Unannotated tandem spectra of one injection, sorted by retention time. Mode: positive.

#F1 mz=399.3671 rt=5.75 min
116.930 -- 6
191.106 -- 12
209.117 -- 10
229.111 -- 8
241.078 -- 6
265.942 -- 7
275.229 -- 6
296.293 -- 100
297.294 -- 25
317.152 -- 6
347.995 -- 6
353.168 -- 7
384.276 -- 6
397.330 -- 6

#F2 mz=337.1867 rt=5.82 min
171.981 -- 62
291.151 -- 51
293.884 -- 67
299.975 -- 49
315.882 -- 49
317.875 -- 49
335.176 -- 100

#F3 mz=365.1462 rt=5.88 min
131.109 -- 79
163.076 -- 92
291.204 -- 79
323.159 -- 71
343.172 -- 100
344.207 -- 96

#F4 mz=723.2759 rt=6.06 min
105.034 -- 6
175.783 -- 4
199.110 -- 3
291.177 -- 3
347.135 -- 3
365.133 -- 6
379.155 -- 3
380.726 -- 3
381.109 -- 100
382.112 -- 24
383.109 -- 11
384.113 -- 3
411.154 -- 3
553.246 -- 4

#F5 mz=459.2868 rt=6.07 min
105.033 -- 10
107.048 -- 19
135.081 -- 25
163.074 -- 20
173.093 -- 19
191.106 -- 100
192.110 -- 23
253.144 -- 12
270.013 -- 10
309.091 -- 9
309.207 -- 21
323.167 -- 21
324.170 -- 9
414.069 -- 12

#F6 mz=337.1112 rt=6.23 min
136.941 -- 91
151.103 -- 100
211.055 -- 86
263.235 -- 95
273.112 -- 86
291.112 -- 91

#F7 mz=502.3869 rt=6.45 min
121.062 -- 11
147.090 -- 13
255.156 -- 10
266.155 -- 8
272.108 -- 8
276.993 -- 10
291.234 -- 16
335.269 -- 10
359.203 -- 54
360.213 -- 9
361.028 -- 9
481.272 -- 8
485.345 -- 100
486.350 -- 40

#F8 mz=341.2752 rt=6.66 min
105.034 -- 15
119.085 -- 34
141.086 -- 18
161.092 -- 15
163.075 -- 100
164.075 -- 19
178.989 -- 14
197.126 -- 18
295.912 -- 14
327.196 -- 20

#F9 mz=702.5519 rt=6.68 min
133.084 -- 52
177.110 -- 72
221.134 -- 55
229.903 -- 48
271.261 -- 52
309.186 -- 57
354.197 -- 55
431.772 -- 48
471.690 -- 50
503.302 -- 48
685.506 -- 100
686.525 -- 57

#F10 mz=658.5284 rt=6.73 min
117.087 -- 19
133.084 -- 21
177.111 -- 35
338.170 -- 22
347.164 -- 20
359.123 -- 21
424.917 -- 19
459.281 -- 31
482.128 -- 21
553.428 -- 27
615.802 -- 19
641.488 -- 100
642.493 -- 54
643.491 -- 24

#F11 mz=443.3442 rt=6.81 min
127.991 -- 70
133.088 -- 93
151.108 -- 100
228.014 -- 81
241.153 -- 78
336.170 -- 81
358.088 -- 78
359.998 -- 96
385.278 -- 78
395.216 -- 74
423.346 -- 81
424.365 -- 52
433.779 -- 81
441.356 -- 85

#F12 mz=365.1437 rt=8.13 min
107.963 -- 100
162.906 -- 59
236.922 -- 59
242.995 -- 56
243.095 -- 56
347.276 -- 62

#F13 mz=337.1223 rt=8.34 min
231.213 -- 95
321.315 -- 100
335.228 -- 95

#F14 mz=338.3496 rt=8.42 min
111.118 -- 50
123.117 -- 60
132.987 -- 48
153.129 -- 50
163.151 -- 90
209.191 -- 57
216.070 -- 52
247.238 -- 52
254.248 -- 55
269.207 -- 52
319.287 -- 81
321.318 -- 50
322.317 -- 100
336.246 -- 50

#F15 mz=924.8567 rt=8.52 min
238.964 -- 4
247.929 -- 13
321.929 -- 11
433.935 -- 5
545.953 -- 5
565.964 -- 6
604.535 -- 5
605.548 -- 21
606.555 -- 6
675.961 -- 5
677.982 -- 16
789.993 -- 13
922.011 -- 100
923.014 -- 26

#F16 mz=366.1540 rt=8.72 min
113.079 -- 100
179.091 -- 90
261.030 -- 90

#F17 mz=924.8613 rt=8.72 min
229.924 -- 8
247.933 -- 10
321.926 -- 14
341.945 -- 7
433.945 -- 8
601.522 -- 10
602.527 -- 9
603.533 -- 9
605.551 -- 23
606.547 -- 10
677.974 -- 24
789.989 -- 14
922.010 -- 100
923.014 -- 12

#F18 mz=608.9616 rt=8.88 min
115.110 -- 18
117.091 -- 20
173.151 -- 24
175.135 -- 16
214.160 -- 12
231.193 -- 14
233.175 -- 13
597.949 -- 34
598.460 -- 18
598.957 -- 14
600.445 -- 14
600.932 -- 13
606.467 -- 100
606.977 -- 61

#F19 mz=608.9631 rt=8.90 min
115.111 -- 18
173.151 -- 25
212.174 -- 12
218.088 -- 13
231.190 -- 24
233.175 -- 18
269.714 -- 22
311.214 -- 13
597.960 -- 23
598.453 -- 27
600.431 -- 18
606.465 -- 100
606.968 -- 88
607.343 -- 14

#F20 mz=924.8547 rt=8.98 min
321.936 -- 14
433.940 -- 12
451.954 -- 8
601.523 -- 10
603.533 -- 28
604.539 -- 11
605.548 -- 36
606.554 -- 17
677.980 -- 19
789.987 -- 21
790.999 -- 9
887.799 -- 9
922.010 -- 100
923.013 -- 29

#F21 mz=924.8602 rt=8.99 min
135.119 -- 6
229.925 -- 5
246.921 -- 5
319.933 -- 7
565.964 -- 7
603.532 -- 22
604.534 -- 7
605.552 -- 23
606.552 -- 15
677.981 -- 8
789.992 -- 14
888.806 -- 7
922.014 -- 100
923.011 -- 26

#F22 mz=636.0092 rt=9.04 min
100.085 -- 19
115.113 -- 22
174.155 -- 34
232.193 -- 21
256.896 -- 20
269.719 -- 20
299.241 -- 24
498.872 -- 21
597.819 -- 20
626.975 -- 100
627.477 -- 40
627.981 -- 30
633.960 -- 21
634.402 -- 22

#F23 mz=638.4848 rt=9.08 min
115.109 -- 11
141.111 -- 10
173.153 -- 19
231.191 -- 15
242.193 -- 19
626.975 -- 33
627.473 -- 20
627.967 -- 14
628.479 -- 15
629.457 -- 10
629.956 -- 15
635.489 -- 78
635.989 -- 100
636.490 -- 42

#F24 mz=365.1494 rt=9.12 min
107.966 -- 79
129.990 -- 88
131.983 -- 96
141.114 -- 79
151.103 -- 100
159.115 -- 83
282.905 -- 96
291.021 -- 100
320.283 -- 88
337.893 -- 79

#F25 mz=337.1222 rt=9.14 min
130.071 -- 64
223.899 -- 64
258.262 -- 90
321.216 -- 71
335.183 -- 100

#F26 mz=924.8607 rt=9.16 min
109.101 -- 10
121.099 -- 11
229.926 -- 10
321.926 -- 16
431.952 -- 13
565.964 -- 12
603.533 -- 31
604.536 -- 13
605.549 -- 79
606.560 -- 24
607.553 -- 11
789.989 -- 25
922.009 -- 100
923.010 -- 29

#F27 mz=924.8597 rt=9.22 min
95.085 -- 9
229.920 -- 9
259.931 -- 11
320.916 -- 9
433.940 -- 11
545.960 -- 12
565.963 -- 12
603.534 -- 26
605.549 -- 46
606.553 -- 22
677.969 -- 24
789.981 -- 9
922.007 -- 100
923.015 -- 34

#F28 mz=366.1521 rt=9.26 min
133.084 -- 71
151.101 -- 86
191.098 -- 75
231.189 -- 82
243.101 -- 100
276.193 -- 71

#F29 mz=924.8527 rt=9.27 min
247.927 -- 17
321.930 -- 18
565.968 -- 13
602.525 -- 13
603.529 -- 31
604.532 -- 19
605.546 -- 54
606.551 -- 26
623.550 -- 13
624.571 -- 12
677.970 -- 18
789.998 -- 21
922.010 -- 100
923.004 -- 20

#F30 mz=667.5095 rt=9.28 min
117.090 -- 14
173.153 -- 26
185.132 -- 9
243.175 -- 16
289.240 -- 9
498.864 -- 11
655.998 -- 27
656.493 -- 25
656.994 -- 11
658.466 -- 13
664.511 -- 100
665.013 -- 80
665.400 -- 9
665.514 -- 45

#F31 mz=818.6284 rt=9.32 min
115.111 -- 47
117.089 -- 38
173.156 -- 21
174.145 -- 24
175.131 -- 19
186.129 -- 20
232.200 -- 18
233.174 -- 42
269.717 -- 18
312.222 -- 19
369.253 -- 17
813.287 -- 15
816.617 -- 61
816.955 -- 100

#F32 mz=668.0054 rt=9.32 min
117.087 -- 35
191.063 -- 20
231.189 -- 24
269.723 -- 21
270.216 -- 21
655.990 -- 31
656.497 -- 27
657.504 -- 32
658.973 -- 21
664.374 -- 34
664.504 -- 88
665.002 -- 100
665.508 -- 51
666.021 -- 43

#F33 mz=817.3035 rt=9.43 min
115.112 -- 76
117.087 -- 42
173.153 -- 100
175.130 -- 51
231.196 -- 62
233.174 -- 53
243.176 -- 48
290.242 -- 38
387.279 -- 35
429.280 -- 37
814.111 -- 39
814.595 -- 42
814.648 -- 42
815.563 -- 36

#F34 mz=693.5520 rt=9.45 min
117.093 -- 82
232.197 -- 55
295.228 -- 55
306.321 -- 55
311.234 -- 52
327.757 -- 55
389.250 -- 50
417.293 -- 61
459.005 -- 52
567.413 -- 50
674.685 -- 59
685.518 -- 100
686.984 -- 59
687.025 -- 52

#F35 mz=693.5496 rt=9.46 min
115.114 -- 58
117.092 -- 46
173.153 -- 100
438.675 -- 34
470.759 -- 34
487.320 -- 34
674.656 -- 46
674.696 -- 37
687.504 -- 45
687.744 -- 43
688.015 -- 37
690.317 -- 37
691.506 -- 47
692.008 -- 34

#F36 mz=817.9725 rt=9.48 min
115.111 -- 45
117.088 -- 74
157.122 -- 44
159.139 -- 59
173.153 -- 67
175.133 -- 51
185.132 -- 41
231.194 -- 52
233.173 -- 58
234.177 -- 63
291.214 -- 49
811.275 -- 65
811.615 -- 50
817.960 -- 100

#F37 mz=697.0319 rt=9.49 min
115.109 -- 30
117.091 -- 17
173.158 -- 20
298.279 -- 16
429.272 -- 15
436.325 -- 15
443.325 -- 15
685.023 -- 23
686.536 -- 21
693.530 -- 57
694.032 -- 100
694.367 -- 21
694.536 -- 95
695.037 -- 36

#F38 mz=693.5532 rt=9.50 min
115.111 -- 54
133.102 -- 22
173.151 -- 100
175.132 -- 31
195.799 -- 25
214.160 -- 21
231.195 -- 32
256.161 -- 34
264.265 -- 29
554.861 -- 22
568.942 -- 25
687.003 -- 40
689.240 -- 25
691.513 -- 25

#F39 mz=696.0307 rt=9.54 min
117.091 -- 18
173.132 -- 8
173.155 -- 9
174.158 -- 11
214.157 -- 7
503.381 -- 8
685.001 -- 18
685.517 -- 12
686.018 -- 10
691.429 -- 7
692.774 -- 8
693.531 -- 100
693.752 -- 7
694.031 -- 51

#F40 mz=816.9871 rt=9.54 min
115.109 -- 46
117.092 -- 84
173.153 -- 100
174.155 -- 46
176.134 -- 34
214.160 -- 52
231.196 -- 39
232.196 -- 34
233.177 -- 46
243.175 -- 43
289.240 -- 57
313.199 -- 39
487.332 -- 47
679.465 -- 37

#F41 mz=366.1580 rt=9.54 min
141.116 -- 71
144.058 -- 79
243.099 -- 100
299.902 -- 71
305.162 -- 56

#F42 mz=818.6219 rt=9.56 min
117.091 -- 37
173.152 -- 15
174.149 -- 13
175.137 -- 14
185.149 -- 11
231.195 -- 14
233.177 -- 22
401.305 -- 10
424.354 -- 10
441.310 -- 10
811.589 -- 14
812.919 -- 14
816.616 -- 40
816.952 -- 100

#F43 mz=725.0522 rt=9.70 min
173.155 -- 12
231.196 -- 11
298.736 -- 10
714.532 -- 15
717.757 -- 12
721.321 -- 27
721.761 -- 11
722.325 -- 18
722.548 -- 100
722.747 -- 10
723.055 -- 60
723.330 -- 14
723.461 -- 12
723.550 -- 75

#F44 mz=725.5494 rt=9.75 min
115.112 -- 23
117.088 -- 21
173.152 -- 20
313.195 -- 16
396.928 -- 17
554.378 -- 16
612.411 -- 16
720.743 -- 17
722.030 -- 16
722.319 -- 20
722.554 -- 97
723.052 -- 100
723.311 -- 26
723.560 -- 56

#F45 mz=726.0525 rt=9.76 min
96.088 -- 15
173.151 -- 36
210.086 -- 14
233.172 -- 22
398.085 -- 16
722.052 -- 16
722.320 -- 21
722.547 -- 100
723.054 -- 90
723.264 -- 23
723.345 -- 18
723.552 -- 50
723.755 -- 23
724.062 -- 29

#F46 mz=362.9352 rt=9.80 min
105.036 -- 27
107.966 -- 41
158.964 -- 18
163.079 -- 100
164.082 -- 17
192.948 -- 24
226.953 -- 33
227.954 -- 14
294.935 -- 22
347.274 -- 17
347.313 -- 25
361.161 -- 22

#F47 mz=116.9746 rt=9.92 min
96.000 -- 16
97.954 -- 13
98.960 -- 23
99.971 -- 8
100.957 -- 9
114.956 -- 25
115.093 -- 13
116.972 -- 100

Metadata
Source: Homo sapiens
MS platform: maXis
Preparation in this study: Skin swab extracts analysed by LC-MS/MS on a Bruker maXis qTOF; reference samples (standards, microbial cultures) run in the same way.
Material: skin swab
Data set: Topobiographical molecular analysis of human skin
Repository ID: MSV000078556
